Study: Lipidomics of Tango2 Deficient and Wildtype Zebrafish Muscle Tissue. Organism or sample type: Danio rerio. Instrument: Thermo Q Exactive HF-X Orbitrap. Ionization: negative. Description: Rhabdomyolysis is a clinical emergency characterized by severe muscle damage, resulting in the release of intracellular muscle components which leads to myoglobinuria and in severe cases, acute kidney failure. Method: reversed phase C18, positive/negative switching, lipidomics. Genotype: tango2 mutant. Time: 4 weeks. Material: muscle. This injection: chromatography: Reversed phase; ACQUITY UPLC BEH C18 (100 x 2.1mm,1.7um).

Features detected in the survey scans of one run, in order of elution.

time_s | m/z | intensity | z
486 | 1019.4290 | 1.4e6 | 1
486 | 834.5322 | 9.2e5 | 1
486 | 565.5214 | 8.9e5 | 1
486 | 968.4709 | 7.7e5 | 1
486 | 816.5221 | 6.9e5 | -
486 | 946.4775 | 4.7e5 | -
486 | 762.6012 | 4.3e5 | -
486 | 493.4638 | 4.2e5 | -
486 | 892.3959 | 3.8e5 | -
486 | 1802.9706 | 3.7e5 | -
486 | 547.5112 | 3.6e5 | -
486 | 551.4706 | 2.4e5 | -
487 | 566.4443 | 7.5e5 | -
487 | 980.4269 | 7.5e5 | -
487 | 219.8456 | 6.4e5 | -
487 | 952.4977 | 5.5e5 | -
487 | 257.8192 | 5.4e5 | -
487 | 221.8424 | 3.8e5 | -
489 | 681.0466 | 5.5e5 | -
489 | 440.9968 | 2.5e5 | -
490 | 1565.9673 | 6.0e5 | -
490 | 1075.0783 | 4.0e5 | -
490 | 521.0223 | 4.0e5 | -
490 | 1729.0363 | 3.5e5 | -
490 | 300.9913 | 2.4e5 | -
491 | 767.4896 | 3.0e6 | 1
491 | 784.5191 | 1.4e6 | 1
491 | 889.5374 | 1.3e6 | 1
491 | 864.5171 | 1.1e6 | -
491 | 1650.0821 | 8.1e5 | 1
493 | 862.5183 | 1.9e6 | -
493 | 863.5251 | 1.9e6 | -
493 | 1586.0289 | 6.6e5 | 1
493 | 924.5134 | 5.5e5 | -
493 | 1059.4814 | 4.4e5 | -
493 | 986.5255 | 3.8e5 | -
493 | 621.5479 | 3.5e5 | -
493 | 846.0823 | 2.7e5 | -
493 | 535.7942 | 2.5e5 | -
494 | 1636.0412 | 3.2e6 | 1
494 | 1700.0960 | 1.7e6 | 1
494 | 1706.0463 | 1.7e6 | 1
494 | 940.5362 | 1.5e6 | 1
494 | 829.4898 | 1.5e6 | -
494 | 724.4950 | 1.0e6 | 1
494 | 1612.0459 | 9.8e5 | 1
494 | 1562.0254 | 8.8e5 | 1
494 | 860.5105 | 8.3e5 | -
494 | 862.6330 | 7.5e5 | -
494 | 301.6745 | 6.7e5 | -
494 | 708.4642 | 6.0e5 | -
494 | 229.0093 | 5.9e5 | -
494 | 794.0770 | 5.3e5 | -
494 | 245.0794 | 3.6e5 | -
494 | 301.2173 | 2.7e5 | -
494 | 481.0102 | 2.7e5 | -
494 | 395.0108 | 2.4e5 | -
494 | 323.0126 | 2.1e5 | -
495 | 876.4837 | 1.3e6 | 1
495 | 995.4290 | 6.3e5 | -
495 | 780.5226 | 5.3e5 | -
495 | 1683.0559 | 4.9e5 | -
495 | 523.4743 | 4.7e5 | -
495 | 397.3327 | 3.3e5 | -
495 | 539.7884 | 3.0e5 | -
495 | 867.4613 | 2.6e5 | -
497 | 770.5008 | 1.8e6 | 1
497 | 852.5438 | 1.7e6 | 1
497 | 710.4780 | 8.4e5 | 1
497 | 869.5369 | 3.6e5 | -
498 | 362.2381 | 3.2e6 | 1
498 | 843.5051 | 1.7e6 | 1
499 | 1023.6629 | 1.3e6 | 1
499 | 591.4321 | 9.4e5 | -
499 | 582.5203 | 3.0e5 | -
501 | 574.4526 | 1.6e6 | 1
501 | 854.5011 | 8.8e5 | -
501 | 381.3380 | 5.5e5 | -
502 | 1756.0634 | 1.1e6 | 1
502 | 910.5656 | 5.6e5 | -
502 | 1750.1159 | 5.1e5 | -
502 | 832.5540 | 4.9e5 | -
502 | 830.5378 | 4.5e5 | -
503 | 912.5337 | 3.3e6 | 1
503 | 990.5513 | 1.8e6 | 1
503 | 563.5059 | 1.3e6 | -
503 | 974.5794 | 1.1e6 | 1
503 | 938.5953 | 9.9e5 | 1
503 | 890.5597 | 8.5e5 | 1
503 | 581.5167 | 8.2e5 | -
503 | 1109.5001 | 7.2e5 | 1
503 | 355.3221 | 7.1e5 | -
503 | 1791.1065 | 7.1e5 | -
503 | 1036.5444 | 5.4e5 | -
503 | 609.0350 | 4.4e5 | -
503 | 560.0429 | 3.5e5 | -
503 | 651.5589 | 3.4e5 | -
503 | 341.0031 | 2.8e5 | -
505 | 939.5529 | 1.7e6 | 1
505 | 817.5058 | 1.7e6 | 1
